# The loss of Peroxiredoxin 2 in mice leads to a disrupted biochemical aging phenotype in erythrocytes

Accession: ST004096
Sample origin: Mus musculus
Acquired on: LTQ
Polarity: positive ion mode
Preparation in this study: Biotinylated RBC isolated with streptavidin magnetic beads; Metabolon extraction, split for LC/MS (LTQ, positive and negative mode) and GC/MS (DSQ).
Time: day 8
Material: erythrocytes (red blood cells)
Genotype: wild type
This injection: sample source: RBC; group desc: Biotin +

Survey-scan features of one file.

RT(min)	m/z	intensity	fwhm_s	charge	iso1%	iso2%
2.95	637.6	2.0e4	2	-	-	-
2.95	587.7	1.7e4	2	1	43	-
2.95	345.9	1.3e4	7	-	-	-
2.95	352.0	1.2e4	2	-	-	-
2.95	375.7	1.1e4	2	-	-	-
2.95	349.6	1.0e4	3	-	-	-
2.95	797.4	8.6e3	3	-	-	-
2.95	444.0	8.1e3	2	-	-	-
2.95	635.6	7.7e3	3	-	-	-
2.95	598.1	6.9e3	2	-	-	-
2.95	487.8	6.8e4	3	-	-	-
2.95	376.7	2.2e4	2	-	-	-
2.95	375.0	2.0e4	3	-	-	-
2.95	387.5	1.4e4	2	-	-	-
2.95	377.7	1.4e4	3	1	37	-
2.95	319.2	1.2e4	2	-	-	-
2.95	523.7	1.2e4	2	-	-	-
2.95	389.6	1.1e4	1	-	-	-
2.95	405.5	1.1e4	3	-	-	-
2.95	372.1	1.0e4	3	-	-	-
2.95	413.4	9.1e3	3	-	-	-
2.95	385.3	8.5e3	5	-	-	-
2.95	571.8	8.4e3	3	-	-	-
2.95	356.1	8.2e3	3	-	-	-
2.95	393.1	7.7e3	5	-	-	-
2.95	362.6	7.6e3	4	-	-	-
2.95	426.4	7.4e3	4	-	-	-
2.95	468.0	7.1e3	3	-	-	-
2.95	462.1	7.1e3	2	-	-	-
2.96	318.1	2.0e4	3	-	-	-
2.96	425.9	1.1e4	11	-	-	-
2.96	383.3	1.0e4	4	-	-	-
2.96	277.2	1.0e4	3	-	-	-
2.96	290.1	8.9e3	7	-	-	-
2.96	640.3	7.4e3	3	1	24	-
2.97	373.2	1.0e4	4	-	-	-
2.98	214.0	4.8e4	3	-	-	-
2.98	215.1	2.2e4	9	-	-	-
2.98	216.1	2.1e4	12	-	-	-
2.98	163.1	2.6e4	47	-	-	-
